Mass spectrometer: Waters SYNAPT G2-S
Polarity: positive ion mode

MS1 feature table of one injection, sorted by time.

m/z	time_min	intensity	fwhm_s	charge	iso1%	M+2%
258.895	0.78	2.1e2	8	-	-	-
193.940	0.78	2.1e2	7	-	-	-
220.905	0.78	2.1e2	11	-	-	-
210.866	0.78	2.1e2	5	-	-	-
336.803	0.78	2.1e2	7	-	-	-
170.924	0.78	2.1e2	6	-	-	-
100.932	0.78	2.1e2	8	-	-	-
112.967	0.78	2.0e2	19	-	-	-
174.951	0.78	2.0e2	9	-	-	-
211.941	0.78	1.8e2	18	-	-	-
180.909	0.78	1.8e2	9	-	-	-
204.946	0.78	1.8e2	11	-	-	-
228.874	0.78	1.8e2	8	-	-	-
188.935	0.78	1.8e2	11	-	-	-
249.909	0.78	1.8e2	6	-	-	-
266.911	0.78	1.7e2	7	-	-	-
298.882	0.78	1.7e2	18	-	-	-
117.945	0.78	1.7e2	11	-	-	-
228.860	0.78	1.6e2	5	-	-	-
226.877	0.78	1.6e2	8	-	-	-
169.925	0.78	1.6e2	6	-	-	-
247.943	0.78	1.6e2	7	-	-	-
266.892	0.78	1.6e2	6	-	-	-
363.788	0.78	1.5e2	5	-	-	-
284.893	0.78	1.5e2	34	-	-	-
286.859	0.78	1.4e2	6	-	-	-
143.859	0.78	1.4e2	5	-	-	-
192.911	0.78	1.3e2	8	-	-	-
189.946	0.78	1.2e2	11	-	-	-
277.883	0.78	1.2e2	6	-	-	-
177.956	0.78	1.2e2	16	-	-	-
273.880	0.78	1.2e2	19	-	-	-
188.905	0.78	1.0e2	6	-	-	-
210.935	0.80	3.7e2	16	-	-	-
192.961	0.80	3.7e2	9	-	-	-
236.906	0.80	2.8e2	5	-	-	-
246.902	0.80	2.2e2	31	-	-	-
200.951	0.80	2.2e2	9	-	-	-
240.883	0.80	1.8e2	11	-	-	-
274.860	0.80	1.6e2	11	-	-	-
286.893	0.80	1.6e2	28	-	-	-
184.863	0.80	1.4e2	13	-	-	-
117.959	0.80	1.3e2	16	-	-	-
166.945	0.80	1.3e2	12	-	-	-
186.919	0.80	1.2e2	8	-	-	-
308.901	0.80	1.1e2	15	-	-	-
215.931	0.80	8.6e1	16	-	-	-
272.879	0.81	3.4e2	18	-	-	-
195.924	0.81	1.4e2	15	-	-	-
273.877	0.81	1.2e2	10	-	-	-
414.268	0.81	9.4e1	25	-	-	-
302.078	0.83	4.1e2	9	-	-	-
288.921	0.83	2.8e2	3	-	-	-
220.936	0.83	2.1e2	10	-	-	-
246.110	0.83	1.4e2	5	-	-	-
212.922	0.83	9.2e1	9	-	-	-
297.083	0.85	2.5e2	16	-	-	-
203.053	0.85	1.6e2	22	-	-	-
286.883	0.85	1.2e2	12	-	-	-
300.875	0.85	1.2e2	19	-	-	-
254.868	0.86	2.2e2	29	-	-	-
172.094	0.86	1.8e2	5	-	-	-
208.955	0.86	1.2e2	25	-	-	-
191.920	0.86	8.8e1	8	-	-	-
152.979	0.88	2.2e2	11	-	-	-
160.916	0.88	1.6e2	9	-	-	-
276.910	0.88	1.3e2	21	-	-	-
230.956	0.88	8.1e1	6	-	-	-
117.071	0.88	8.0e1	8	-	-	-
157.045	0.90	1.4e2	13	-	-	-
244.933	0.90	8.9e1	7	-	-	-
214.918	0.93	1.7e2	9	-	-	-
189.987	0.93	1.2e2	14	-	-	-
209.928	0.93	1.2e2	11	-	-	-
237.946	0.93	8.7e1	22	-	-	-
210.973	0.93	8.4e1	9	-	-	-
178.130	0.94	1.8e2	14	-	-	-
114.969	0.94	1.3e2	7	-	-	-
216.926	0.94	1.2e2	10	-	-	-
198.916	0.96	1.4e2	19	-	-	-
258.951	0.96	1.1e2	20	-	-	-
208.917	0.96	1.0e2	11	-	-	-
266.134	0.96	9.1e1	5	-	-	-
252.143	0.98	3.4e2	6	-	-	-
170.990	0.98	2.8e2	11	-	-	-
182.962	0.98	2.2e2	23	-	-	-
276.905	0.98	1.6e2	17	-	-	-
170.924	0.98	1.5e2	20	-	-	-
212.964	0.98	1.3e2	11	-	-	-
192.979	0.98	1.2e2	12	-	-	-
174.933	0.98	9.8e1	32	-	-	-
192.910	0.98	9.6e1	4	-	-	-
265.252	0.98	9.1e1	10	-	-	-
176.971	0.98	8.2e1	11	-	-	-
193.932	0.99	2.9e2	10	-	-	-
200.980	0.99	2.4e2	21	-	-	-
200.973	0.99	1.8e2	8	-	-	-
269.918	0.99	1.6e2	16	-	-	-
130.008	0.99	1.3e2	16	-	-	-
229.894	0.99	9.7e1	12	-	-	-
274.864	0.99	9.1e1	9	-	-	-
204.964	1.01	1.2e2	13	-	-	-
182.979	1.01	1.1e2	17	-	-	-
122.929	1.03	2.1e2	5	-	-	-
198.920	1.03	1.2e2	17	-	-	-
108.914	1.03	1.1e2	7	-	-	-
299.294	1.04	2.5e2	12	-	-	-
160.974	1.04	1.9e2	9	-	-	-
282.050	1.04	1.4e2	6	-	-	-
162.969	1.04	1.1e2	6	-	-	-
150.969	1.04	1.0e2	14	-	-	-
102.948	1.04	8.8e1	17	-	-	-
206.901	1.04	8.5e1	8	-	-	-
149.941	1.07	3.4e2	6	-	-	-
248.967	1.07	2.3e2	18	-	-	-
133.927	1.07	2.1e2	7	-	-	-
188.889	1.07	1.8e2	5	-	-	-
184.993	1.07	1.8e2	27	-	-	-
186.967	1.07	1.5e2	16	-	-	-
172.985	1.07	1.5e2	37	-	-	-
191.919	1.07	1.5e2	15	-	-	-
194.907	1.07	1.4e2	15	-	-	-
365.104	1.07	1.3e2	23	-	-	-
183.912	1.07	1.2e2	29	-	-	-
120.011	1.07	1.1e2	22	-	-	-
189.944	1.07	1.0e2	11	-	-	-
192.139	1.07	9.9e1	8	-	-	-
290.885	1.07	9.9e1	8	-	-	-
129.979	1.07	8.7e1	17	-	-	-
248.965	1.09	1.5e2	7	-	-	-
172.989	1.09	1.4e2	29	-	-	-
226.925	1.09	1.2e2	10	-	-	-
140.980	1.09	1.2e2	8	-	-	-
264.912	1.09	1.1e2	23	-	-	-
414.267	1.09	9.6e1	9	-	-	-
172.942	1.09	8.9e1	8	-	-	-
270.918	1.11	1.5e2	6	-	-	-
272.930	1.11	1.5e2	24	-	-	-
248.957	1.11	1.1e2	12	-	-	-
172.094	1.11	1.1e2	6	-	-	-
256.900	1.11	1.0e2	13	-	-	-
135.942	1.11	9.9e1	10	-	-	-
180.959	1.11	8.9e1	11	-	-	-
218.108	1.11	8.0e1	19	-	-	-
140.965	1.12	2.1e2	23	-	-	-
180.110	1.12	9.6e1	12	-	-	-
252.878	1.12	9.0e1	18	-	-	-
190.963	1.12	8.9e1	11	-	-	-
119.086	1.14	2.3e2	4	-	-	-
293.108	1.14	1.6e2	18	-	-	-
114.967	1.14	1.5e2	39	-	-	-
159.013	1.14	1.0e2	51	-	-	-
275.847	1.14	1.0e2	9	-	-	-
146.905	1.14	9.6e1	18	-	-	-
131.085	1.14	9.1e1	17	-	-	-
186.962	1.16	2.0e2	12	-	-	-
116.964	1.16	9.6e1	9	-	-	-
185.115	1.16	8.0e1	7	-	-	-
184.956	1.17	2.0e2	9	-	-	-
130.982	1.17	1.4e2	20	-	-	-
207.985	1.17	1.0e2	29	-	-	-
157.081	1.17	9.8e1	11	-	-	-
190.870	1.17	8.5e1	16	-	-	-
180.974	1.19	1.4e2	25	-	-	-
276.896	1.19	9.4e1	12	-	-	-
264.898	1.19	9.2e1	25	-	-	-
191.143	1.22	1.7e2	12	-	-	-
176.981	1.22	1.4e2	33	-	-	-
365.106	1.22	1.2e2	8	-	-	-
154.984	1.22	1.2e2	21	-	-	-
127.979	1.22	1.1e2	12	-	-	-
282.221	1.22	1.1e2	32	-	-	-
274.902	1.22	1.0e2	17	-	-	-
144.997	1.22	1.0e2	27	-	-	-
414.270	1.22	9.9e1	6	-	-	-
162.968	1.24	1.6e2	16	-	-	-
258.884	1.24	1.4e2	26	-	-	-
230.956	1.24	1.3e2	18	-	-	-
214.894	1.24	9.5e1	11	-	-	-
181.934	1.24	9.3e1	22	-	-	-
145.990	1.25	1.2e2	3	-	-	-
203.002	1.25	1.2e2	16	-	-	-
274.878	1.25	1.1e2	45	-	-	-
111.968	1.25	1.0e2	11	-	-	-
215.932	1.25	9.8e1	7	-	-	-
210.949	1.25	9.5e1	9	-	-	-
274.883	1.27	1.2e2	21	-	-	-
197.922	1.27	8.2e1	6	-	-	-
244.936	1.29	2.2e2	29	-	-	-
211.939	1.29	2.0e2	13	-	-	-
214.917	1.29	1.8e2	24	-	-	-
178.949	1.29	1.1e2	33	-	-	-
168.956	1.29	8.8e1	20	-	-	-
300.873	1.29	8.5e1	12	-	-	-
245.865	1.30	1.4e2	42	-	-	-
208.959	1.30	1.2e2	8	-	-	-
130.965	1.30	1.1e2	18	-	-	-
172.993	1.30	1.0e2	11	-	-	-
130.978	1.30	9.9e1	6	-	-	-
258.902	1.30	9.3e1	23	-	-	-
